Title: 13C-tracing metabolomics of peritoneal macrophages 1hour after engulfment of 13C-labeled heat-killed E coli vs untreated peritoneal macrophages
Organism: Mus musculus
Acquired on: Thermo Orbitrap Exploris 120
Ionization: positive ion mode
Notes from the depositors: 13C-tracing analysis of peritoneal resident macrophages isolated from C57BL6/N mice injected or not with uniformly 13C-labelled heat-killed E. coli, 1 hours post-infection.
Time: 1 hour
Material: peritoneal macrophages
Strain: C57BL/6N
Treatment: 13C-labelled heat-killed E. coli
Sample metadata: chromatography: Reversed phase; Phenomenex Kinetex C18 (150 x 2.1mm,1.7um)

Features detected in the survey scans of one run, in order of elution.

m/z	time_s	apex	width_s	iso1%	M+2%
185.023	33	2.4e5	2	-	-
239.967	33	2.3e5	2	-	-
139.018	33	2.0e5	2	-	-
70.514	33	1.9e5	2	-	-
162.007	33	1.9e5	2	-	-
214.917	33	1.8e5	2	-	-
151.983	33	1.8e5	2	-	-
243.922	33	1.5e5	2	-	-
255.939	33	1.5e5	2	-	-
91.543	33	1.5e5	2	-	-
257.977	33	1.5e5	2	-	-
102.533	33	1.4e5	2	-	-
82.019	33	1.3e5	2	-	-
265.903	33	1.3e5	2	-	-
201.008	33	1.3e5	29	-	-
111.550	33	1.2e5	2	-	-
266.938	33	1.2e5	2	-	-
122.547	33	1.1e5	2	-	-
171.006	33	1.1e5	2	-	-
266.911	33	9.7e4	2	-	-
169.046	33	9.1e4	1	-	-
312.943	33	8.8e4	2	-	-
102.970	33	8.6e4	2	-	-
100.024	33	8.0e4	2	-	-
237.908	33	8.0e4	2	-	-
253.011	33	7.7e4	2	-	-
146.030	33	7.4e4	2	-	-
417.847	33	7.3e4	2	-	-
112.087	33	7.1e4	2	-	-
270.920	33	6.8e4	2	-	-
273.950	33	6.6e4	2	-	-
72.028	33	6.5e4	1	-	-
271.916	34	1.2e6	2	7	-
97.992	34	6.3e5	2	-	-
88.509	34	4.4e5	1	-	-
99.034	34	4.1e5	2	-	-
83.039	34	2.9e5	2	-	-
79.520	34	2.8e5	2	-	-
83.517	34	2.7e5	2	-	-
230.890	34	2.5e5	2	-	-
90.028	34	2.0e5	2	-	-
94.546	34	2.0e5	2	-	-
102.553	34	1.9e5	2	-	-
74.032	34	1.6e5	2	-	-
81.014	34	1.6e5	2	-	-
273.955	34	1.6e5	2	-	-
154.486	34	1.0e5	2	-	-
250.939	34	1.0e5	2	-	-
250.612	34	1.0e5	1	-	-
67.510	34	9.9e4	1	-	-
100.029	34	9.7e4	2	-	-
72.009	34	9.5e4	2	-	-
98.016	34	9.1e4	2	-	-
269.921	34	8.8e4	2	-	-
247.893	34	7.8e4	2	-	-
134.992	34	7.1e4	2	-	-
97.534	34	7.1e4	2	-	-
119.001	34	7.0e4	1	-	-
211.984	34	6.9e4	1	-	-
136.146	34	2.1e5	2	-	-
116.002	34	1.0e5	2	-	-
111.541	34	9.3e4	2	-	-
98.515	34	8.9e4	1	-	-
88.525	34	8.7e4	2	-	-
147.113	34	1.3e6	1	-	-
153.133	34	7.2e5	1	-	-
133.097	34	5.8e5	1	-	-
90.977	34	4.8e5	1	-	-
138.114	34	2.6e5	1	-	-
130.086	34	2.0e5	2	-	-
116.071	34	1.8e5	1	-	-
152.130	34	9.8e4	2	-	-
131.129	34	9.6e4	2	-	-
115.087	34	8.1e4	1	-	-
152.947	34	7.1e5	2	-	-
298.877	34	3.5e5	1	-	-
156.077	34	2.5e5	2	-	-
245.186	34	1.5e5	2	-	-
209.946	34	1.4e5	2	-	-
162.097	34	1.1e5	2	-	-
188.176	34	7.5e4	2	-	-
356.910	35	1.3e6	1	-	-
424.897	35	1.2e6	2	-	-
492.884	35	8.4e5	2	-	-
560.872	35	7.1e5	2	-	-
236.907	35	6.7e5	2	-	-
900.809	35	2.2e5	1	-	-
170.958	35	2.0e5	1	-	-
253.910	35	2.0e5	2	-	-
272.944	35	2.0e5	2	-	-
306.894	35	1.8e5	2	-	-
168.919	35	1.7e5	2	-	-
193.974	35	1.6e5	1	-	-
275.889	35	1.4e5	23	-	-
408.919	35	1.2e5	1	-	-
349.892	35	1.0e5	1	-	-
706.803	35	1.0e5	1	-	-
263.146	35	8.8e4	2	-	-
197.097	35	8.3e4	1	-	-
544.894	35	8.1e4	1	-	-
